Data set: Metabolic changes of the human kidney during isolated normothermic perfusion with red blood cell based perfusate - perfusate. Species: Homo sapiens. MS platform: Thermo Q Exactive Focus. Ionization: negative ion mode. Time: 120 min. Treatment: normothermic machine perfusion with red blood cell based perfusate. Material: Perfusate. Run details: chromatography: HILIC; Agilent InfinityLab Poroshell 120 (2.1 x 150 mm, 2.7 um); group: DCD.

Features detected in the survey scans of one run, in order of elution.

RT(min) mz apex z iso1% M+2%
13.65 125.900 4.2e4 - - -
13.66 123.056 6.0e4 - - -
13.66 174.908 4.9e4 - - -
13.66 332.909 1.0e5 - - -
13.66 164.011 3.1e4 - - -
13.66 207.139 2.8e4 - - -
13.68 444.032 2.3e5 - - -
13.68 179.056 2.9e4 - - -
13.68 76.970 5.1e4 - - -
13.68 119.001 4.8e4 - - -
13.68 125.900 4.2e4 - - -
13.69 174.895 2.5e5 - - -
13.69 175.021 5.0e4 - - -
13.69 159.078 2.9e4 - - -
13.71 98.967 4.7e4 - - -
13.72 175.017 2.1e5 - - -
13.72 88.040 6.1e4 - - -
13.73 119.070 4.6e4 - - -
13.73 156.895 4.1e4 - - -
13.73 172.088 3.2e4 - - -
13.74 175.007 4.0e4 - - -
13.74 113.024 2.9e4 - - -
13.75 125.900 3.8e4 - - -
13.76 187.098 2.9e4 - - -
13.76 78.958 1.4e5 - - -
13.77 125.900 4.3e4 - - -
13.77 85.029 5.5e4 - - -
13.77 276.887 4.8e4 - - -
13.79 174.905 3.7e4 - - -
13.81 151.061 3.2e4 - - -
13.82 78.958 2.6e5 - - -
13.83 96.977 6.4e4 - - -
13.84 76.979 3.0e4 - - -
13.85 76.970 5.2e4 - - -
13.86 141.062 4.0e4 - - -
13.86 174.906 4.3e4 - - -
13.86 175.007 4.0e4 - - -
13.90 78.958 2.5e5 - - -
13.90 76.979 2.8e4 - - -
13.90 174.906 4.8e4 - - -
13.91 140.986 6.8e4 - - -
13.92 175.020 2.0e5 - - -
13.94 78.958 2.4e5 - - -
13.95 87.045 4.2e4 - - -
13.95 174.900 6.4e4 - - -
13.95 76.970 5.8e4 - - -
13.95 118.999 4.6e4 - - -
13.96 129.019 2.7e5 - - -
13.97 80.975 1.7e5 - - -
13.98 182.988 3.0e4 - - -
13.98 179.056 3.1e4 - - -
13.99 140.973 3.8e4 - - -
14.00 123.989 4.3e4 - - -
14.01 174.893 2.2e5 - - -
14.01 318.361 3.1e4 - - -
14.01 159.077 2.9e4 - - -
14.03 172.088 3.1e4 - - -
14.04 78.958 2.4e5 - - -
14.05 125.900 4.5e4 - - -
14.10 174.900 6.4e4 - - -
14.11 174.907 4.3e4 - - -
14.11 76.979 3.2e4 - - -
14.14 141.062 3.2e4 - - -
14.15 175.006 5.2e4 - - -
14.15 174.907 5.1e4 - - -
14.17 76.970 5.2e4 - - -
14.19 140.972 3.1e4 - - -
14.20 176.655 2.9e4 - - -
14.21 125.900 3.9e4 - - -
14.22 78.958 2.5e5 - - -
14.23 131.071 5.5e4 - - -
14.23 76.970 6.0e4 - - -
14.23 80.012 3.7e4 - - -
14.23 125.900 3.3e4 - - -
14.24 78.958 2.2e5 - - -
14.24 92.034 1.9e5 - - -
14.24 151.026 3.2e4 - - -
14.26 174.893 1.8e5 - - -
14.26 78.958 1.4e5 - - -
14.26 76.979 2.9e4 - - -
14.27 118.999 4.8e4 - - -
14.27 103.004 6.0e4 - - -
14.27 90.028 4.7e4 - - -
14.27 125.900 3.6e4 - - -
14.28 78.958 2.4e5 - - -
14.28 76.970 6.4e4 - - -
14.29 119.001 5.0e4 - - -
14.29 175.005 4.0e4 - - -
14.29 174.907 3.8e4 - - -
14.29 159.077 3.3e4 - - -
14.31 141.062 2.8e4 - - -
14.31 174.899 6.1e4 - - -
14.32 145.077 2.8e4 - - -
14.33 125.900 4.1e4 - - -
14.33 175.017 2.0e5 - - -
14.33 76.970 5.7e4 - - -
14.33 119.069 4.5e4 - - -
14.33 80.012 3.0e4 - - -
14.34 174.895 2.1e5 - - -
14.34 119.000 4.9e4 - - -
